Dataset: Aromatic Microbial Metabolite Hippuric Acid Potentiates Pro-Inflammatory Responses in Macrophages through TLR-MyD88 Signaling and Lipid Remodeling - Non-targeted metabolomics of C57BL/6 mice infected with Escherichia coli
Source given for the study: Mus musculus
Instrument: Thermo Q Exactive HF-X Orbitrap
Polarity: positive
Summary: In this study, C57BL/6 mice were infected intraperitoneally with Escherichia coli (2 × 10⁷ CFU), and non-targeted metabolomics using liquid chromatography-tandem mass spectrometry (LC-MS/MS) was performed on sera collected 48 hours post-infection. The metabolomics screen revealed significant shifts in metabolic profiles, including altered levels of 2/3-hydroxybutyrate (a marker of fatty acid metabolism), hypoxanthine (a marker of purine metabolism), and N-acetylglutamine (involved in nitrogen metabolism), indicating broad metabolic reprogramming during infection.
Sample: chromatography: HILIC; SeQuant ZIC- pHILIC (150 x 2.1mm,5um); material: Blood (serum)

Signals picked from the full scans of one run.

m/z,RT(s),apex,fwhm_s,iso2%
124.0972,454,3.9e6,34,-
189.1240,454,1.5e5,8,-
180.0660,454,1.2e5,46,-
416.0289,454,1.2e5,9,-
172.1727,455,4.3e6,5,-
61.0400,455,2.3e6,18,-
114.0666,455,1.3e5,16,-
187.0970,455,1.2e5,14,-
97.0764,455,1.2e5,15,-
177.1280,455,1.2e5,11,-
208.1916,455,1.1e5,10,-
212.1212,456,4.2e5,23,-
228.2328,456,2.3e5,68,-
212.0794,456,1.4e5,9,-
434.0389,456,1.2e5,9,-
226.1079,457,4.4e5,43,-
183.0787,457,2.0e5,24,-
242.1585,457,1.7e5,26,-
164.1369,457,1.4e5,7,-
106.0866,458,1.8e5,32,-
390.9650,458,1.7e5,8,-
446.1209,458,1.2e5,6,-
141.1139,459,4.9e6,9,-
170.1634,459,3.2e6,6,-
146.0816,459,2.7e5,16,-
447.1179,459,1.9e5,18,-
245.1501,459,1.4e5,18,-
146.1180,459,1.4e5,54,-
154.0867,459,1.2e5,7,-
79.0215,460,1.4e6,34,-
222.1129,460,6.6e5,83,-
342.2029,460,5.4e5,78,-
139.1122,460,4.2e5,81,-
69.1374,460,2.4e5,6,-
177.1128,460,2.0e5,10,-
104.0634,460,2.0e5,34,-
87.0637,460,1.4e5,29,-
126.1031,460,1.4e5,52,-
211.2003,460,1.2e5,10,-
195.1233,462,3.7e6,11,-
168.1236,462,3.1e6,60,-
171.1618,462,1.3e6,10,-
104.0688,462,5.0e5,15,-
171.1551,463,7.4e5,9,-
423.1835,463,6.2e5,26,-
58.0655,463,3.0e5,14,-
88.0508,463,2.2e5,111,-
244.1913,463,1.9e5,8,-
170.1634,464,5.3e6,5,-
171.1518,464,2.1e6,10,-
315.1589,464,1.4e6,66,-
171.1824,464,1.1e6,15,-
171.1786,464,7.5e5,11,-
170.5200,464,6.0e5,8,-
66.1154,464,2.9e5,10,-
85.0651,464,2.8e5,11,-
193.0953,464,1.9e5,18,-
143.0707,464,1.7e5,61,-
83.0858,464,1.6e5,25,-
144.0660,464,1.5e5,21,-
192.1087,465,5.1e6,7,-
171.8223,465,6.4e5,11,-
176.0922,465,4.3e5,20,-
68.1296,465,4.1e5,8,-
445.1658,465,3.3e5,25,-
365.2077,465,2.7e5,36,-
66.1148,465,2.1e5,12,-
105.0702,465,1.9e5,57,-
167.1437,465,1.6e5,18,-
68.1289,465,1.3e5,11,-
111.1482,466,1.8e6,11,-
103.0393,466,1.5e6,12,-
103.0869,466,4.0e5,16,-
85.0287,466,3.8e5,7,-
105.0680,466,3.5e5,59,-
215.1032,466,2.3e5,8,-
164.1367,466,1.6e5,67,-
224.1287,467,5.5e6,41,-
172.1667,467,2.5e6,12,-
64.1029,467,8.2e5,9,-
69.1374,467,4.5e5,5,-
212.0694,467,3.7e5,43,-
125.1077,467,2.9e5,39,-
464.1443,467,1.8e5,21,-
102.0553,467,1.4e5,126,-
126.0917,467,1.3e5,17,-
127.0762,468,1.0e6,5,-
344.2284,468,2.2e5,11,-
135.1172,468,2.1e5,30,-
64.1023,468,2.1e5,17,-
53.2739,468,1.6e5,132,-
218.1392,468,1.4e5,42,-
149.0966,468,1.2e5,16,-
153.1588,469,3.6e6,5,-
156.0747,469,1.2e6,5,-
53.2743,469,1.3e5,68,-
130.0615,469,1.2e5,26,-
123.0807,471,2.2e5,16,-
138.1129,471,1.8e5,181,-
205.1592,471,1.4e5,7,-
212.0904,472,1.1e6,24,-
236.0731,472,4.1e5,15,-
430.2408,472,2.8e5,14,-
193.0953,472,2.5e5,11,-
212.0808,472,2.1e5,21,-
169.0864,472,2.0e5,72,-
177.1127,472,2.0e5,16,-
210.1342,472,1.9e5,9,-
191.1055,473,4.9e6,7,-
195.1232,473,3.3e6,40,-
156.0747,473,1.5e6,8,-
101.0696,473,9.3e5,11,-
144.0966,473,5.6e5,11,-
295.1723,473,2.7e5,9,-
233.1354,473,2.0e5,6,-
198.1130,473,2.0e5,59,-
190.1026,473,1.7e5,8,-
142.1231,473,1.6e5,11,-
114.0554,473,1.6e5,8,-
130.0680,474,4.2e6,11,-
61.0400,474,2.3e6,43,-
127.0764,474,1.7e6,9,-
173.0813,474,1.7e6,188,-
98.0780,474,1.1e6,11,-
124.0858,474,2.3e5,24,-
446.1207,474,1.8e5,101,-
121.0651,474,1.4e5,85,-
141.1138,475,4.7e6,40,-
86.0603,475,3.0e6,26,-
59.0607,475,2.9e6,26,-
53.0231,475,1.6e6,39,-
212.0898,475,1.5e6,40,-
192.1037,475,7.1e5,7,-
403.1970,475,4.3e5,14,-
270.0863,475,2.8e5,11,-
383.2101,475,2.7e5,8,-
212.0771,475,2.4e5,80,-
192.1304,475,1.9e5,10,-
83.0494,475,1.6e5,42,-
212.9965,475,1.6e5,55,-
204.1236,475,1.5e5,5,-
192.1234,475,1.4e5,20,-
212.1197,476,4.2e5,17,-
111.0557,476,2.4e5,44,-
226.1807,476,1.4e5,132,-
123.0557,476,1.3e5,6,-
144.1105,476,1.2e5,14,-
154.0867,476,1.2e5,8,-
53.0235,477,1.5e6,99,-
192.0874,477,2.0e5,12,-
264.1600,477,1.3e5,38,-
219.1962,477,1.1e5,14,-
194.1181,479,2.1e6,152,-
172.0675,479,1.4e6,10,-
155.0707,479,4.3e5,543,-
75.0555,479,1.8e5,31,-
227.1283,479,1.2e5,8,-
207.1344,479,1.1e5,32,-
104.0459,479,1.1e5,10,-
89.0348,479,1.1e5,25,-
152.1286,480,4.8e6,9,-
234.0776,480,4.2e6,35,-
106.0752,480,3.5e5,52,-
129.0661,480,2.2e5,14,-
228.2328,480,1.9e5,19,-
180.1024,480,1.7e5,58,-
79.0214,481,1.3e6,59,-
244.1184,481,4.7e5,45,-
156.1023,481,2.1e5,61,-
227.2011,481,1.4e5,70,-
392.2881,481,1.4e5,50,-
210.1130,481,1.2e5,44,-
208.1337,481,1.2e5,17,-
167.1436,481,1.1e5,31,-
124.0873,482,1.7e5,24,-
200.1730,482,1.5e5,20,-
232.1913,482,1.2e5,51,-
113.0713,482,1.2e5,18,-
224.1286,483,3.9e6,108,-
83.0606,483,1.0e6,98,-
140.0111,483,1.1e5,34,-
172.1336,484,2.5e6,137,-
162.1128,484,4.7e5,7,-
99.0556,484,2.0e5,24,-
270.2796,484,1.5e5,94,-
110.1049,484,1.4e5,21,-
213.1853,484,1.3e5,32,-
205.0689,484,1.2e5,9,-
395.9203,484,1.1e5,16,-
152.1285,485,4.7e6,15,-
104.1072,485,5.3e5,7,-
333.1694,485,3.7e5,15,-
316.1623,485,1.6e5,46,-
202.1078,485,1.2e5,26,-
86.0967,485,1.2e5,27,-
151.0969,486,4.2e6,24,-
104.0622,486,2.6e5,81,-
104.0790,486,2.4e5,23,-
200.0589,486,2.0e5,20,-
202.1443,486,1.8e5,25,-
107.0747,486,1.6e5,7,-
215.1030,486,1.5e5,38,-
104.0644,486,1.5e5,27,-
114.0666,486,1.1e5,28,-
195.0841,486,1.1e5,11,-
332.3317,486,1.1e5,9,-
114.0939,489,1.4e5,7,-
199.0971,489,1.3e5,84,-
251.2010,489,1.2e5,28,-
212.0908,490,1.2e6,17,-
127.0871,490,1.8e5,37,-
195.0658,490,1.6e5,46,-
420.3196,491,2.2e5,87,-
212.1092,491,1.7e5,18,-
204.1234,491,1.5e5,35,-
371.3161,491,1.3e5,32,-
168.1234,492,2.4e6,7,-
123.0556,492,1.5e5,16,-
112.0508,492,1.1e5,8,-
234.0775,493,4.7e6,19,-
212.1134,494,2.6e5,46,-
104.0794,494,2.3e5,25,-
219.1960,494,1.1e5,7,-
165.0904,494,1.1e5,8,-
124.0760,494,1.0e5,14,-
220.1336,494,1.0e5,15,-
130.1594,495,2.7e6,12,-
168.1235,495,2.5e6,102,-
212.1095,495,1.4e5,5,-
178.1079,495,1.2e5,32,-
227.1646,495,1.2e5,7,-
105.0742,497,3.4e6,33,-
146.9807,497,5.4e5,226,-
193.1593,497,1.4e5,123,-
278.2483,497,1.3e5,19,-
154.0866,497,1.2e5,40,-
306.1816,498,1.6e5,20,-
113.0349,498,1.2e5,11,-
182.0484,499,2.2e5,37,-
212.0819,499,1.6e5,31,-
97.0763,499,1.4e5,24,-
206.1027,499,1.1e5,17,-
195.1384,499,1.1e5,55,-
256.1912,499,1.1e5,40,-
382.8777,499,1.1e5,9,-
227.1282,499,1.0e5,45,-
80.0497,500,1.1e6,12,-
211.2003,500,1.3e5,31,-
180.0660,500,1.2e5,18,-
330.0089,500,1.1e5,11,-
185.1290,501,2.2e5,44,-
165.0914,501,1.4e5,15,-
126.1029,501,1.4e5,152,-
312.9874,501,1.1e5,32,-
86.0603,502,3.0e6,15,-
91.0545,502,2.1e6,50,-
212.0907,502,1.4e6,7,-
104.0689,502,5.9e5,20,-
191.1799,502,1.7e5,50,-
216.0669,502,1.6e5,38,-
177.1279,502,1.4e5,63,-
393.9580,502,1.2e5,32,-
113.0712,502,1.1e5,17,-
234.0775,503,5.0e6,29,-
124.0972,503,4.2e6,12,-
61.0400,503,2.1e6,5,-
156.0520,503,1.5e5,57,-
188.0922,503,1.4e5,8,-
205.1592,503,1.3e5,87,-
162.0765,503,1.1e5,25,-
250.0515,505,7.5e5,83,-
134.0815,505,2.4e5,17,-
212.1138,505,2.2e5,17,-
216.1236,505,1.1e5,5,-
239.1395,506,5.2e6,12,-
59.0607,506,3.2e6,11,-
212.1016,506,9.2e5,71,-
176.0922,506,4.9e5,71,-
194.1027,506,2.0e5,36,-
200.1650,506,1.1e5,41,-
538.1631,506,1.1e5,10,-
187.1446,508,1.1e5,14,-
220.1336,508,1.1e5,12,-
149.1288,509,3.5e5,9,-
58.0654,509,1.4e5,12,-
84.0810,509,1.1e5,16,-
78.0673,510,9.8e5,5,-
212.1052,510,2.6e5,20,-
104.0794,510,2.5e5,36,-
245.1501,510,2.1e5,119,-
100.1124,510,2.0e5,73,-
212.0840,510,1.9e5,15,-
206.1026,510,1.1e5,7,-
217.1075,512,5.2e6,28,-
195.1232,512,2.9e6,9,-
143.0707,512,1.4e5,43,-
212.0901,514,1.0e6,26,-
125.0732,514,4.2e5,8,-
124.0793,514,4.0e5,12,-
125.0715,514,1.5e5,58,-
83.0858,514,1.3e5,102,-
137.1328,514,1.2e5,22,-
141.1138,515,3.8e6,24,-
144.9826,515,1.3e6,296,-
120.0659,515,5.6e5,71,-
89.0551,515,2.1e5,12,-
397.9163,515,1.1e5,75,-
150.1129,515,1.1e5,16,-
219.1960,515,1.1e5,15,-
157.0976,515,1.0e5,66,-
152.1285,516,4.9e6,28,-
61.0399,516,2.0e6,16,-
203.0536,516,3.0e5,14,-
169.0402,516,2.2e5,12,-
363.2080,516,2.1e5,11,-
136.0761,516,1.7e5,163,-
147.0582,516,1.4e5,7,-
336.1643,516,1.3e5,9,-
78.0673,517,2.2e6,11,-
124.0730,517,1.8e6,11,-
212.0989,517,1.6e6,5,-
212.1031,517,5.8e5,19,-
129.0662,517,2.5e5,67,-
287.2221,517,1.6e5,25,-
82.0654,517,1.3e5,77,-
60.0569,518,2.9e5,9,-
106.0623,518,1.6e5,11,-
149.0965,518,1.1e5,15,-
192.1234,518,1.1e5,6,-
123.0806,519,1.8e5,16,-
63.0906,519,1.4e5,17,-
197.1177,519,1.3e5,53,-
167.1435,519,1.2e5,16,-
104.0786,520,1.7e5,18,-
165.0910,520,1.1e5,8,-
117.1026,522,1.1e5,19,-
155.1182,522,1.0e5,20,-
94.0623,523,5.2e6,3,-
190.1079,523,3.5e6,60,-
199.2007,523,1.4e6,17,-
223.1698,523,1.1e5,29,-
59.0607,524,3.7e6,16,-
124.0971,524,3.5e6,10,-
195.1233,524,2.7e6,27,-
305.2521,524,1.5e5,108,-
163.0394,524,1.4e5,77,-
212.1076,524,1.3e5,25,-
62.0878,524,1.3e5,16,-
207.1748,524,1.2e5,75,-
395.9203,524,1.1e5,57,-
212.0902,525,9.8e5,40,-
127.0756,525,4.1e5,33,-
274.9320,525,2.1e5,11,-
469.9387,525,2.1e5,55,-
61.0400,526,2.1e6,10,-
338.3421,526,9.3e5,27,-
282.2797,526,2.1e5,15,-
256.2639,526,1.8e5,66,-
278.2483,526,1.5e5,17,-
284.2953,526,1.3e5,33,-
216.1237,526,1.1e5,27,-
132.0772,527,1.2e5,9,-
191.1283,527,1.2e5,63,-
202.1079,528,1.3e5,8,-
239.1395,529,5.3e6,20,-
125.0764,529,4.2e6,9,-
130.1594,529,3.8e6,6,-
91.0545,529,1.9e6,8,-
104.0725,529,8.5e5,17,-
93.0591,529,6.2e5,10,-
172.0398,529,2.3e5,9,-
135.0890,529,1.9e5,12,-
97.0763,529,1.1e5,23,-
90.0553,531,4.3e5,22,-
332.1942,531,2.8e5,12,-
212.1050,531,2.4e5,36,-
212.1284,531,1.1e5,43,-
124.0973,532,3.6e6,9,-
172.1337,532,2.2e6,6,-
88.1124,532,3.6e5,41,-
400.8881,532,1.8e5,57,-
447.1178,532,1.4e5,19,-
204.1235,532,1.3e5,16,-
126.0917,532,1.2e5,60,-
227.1648,532,1.1e5,14,-
88.0396,532,1.1e5,175,-
219.1961,532,1.1e5,102,-
239.1395,533,5.2e6,57,-
127.0757,533,3.7e5,8,-
131.1628,533,3.4e5,75,-
371.3163,533,1.3e5,53,-
382.8776,533,1.1e5,36,-
220.9357,533,1.0e5,33,-
141.1139,534,3.2e6,5,-
396.9166,535,4.4e5,114,-
234.1858,535,1.1e5,42,-
180.0871,536,2.4e5,27,-
128.0710,536,1.5e5,119,-
124.0972,537,3.8e6,22,-
98.0716,537,1.3e5,118,-
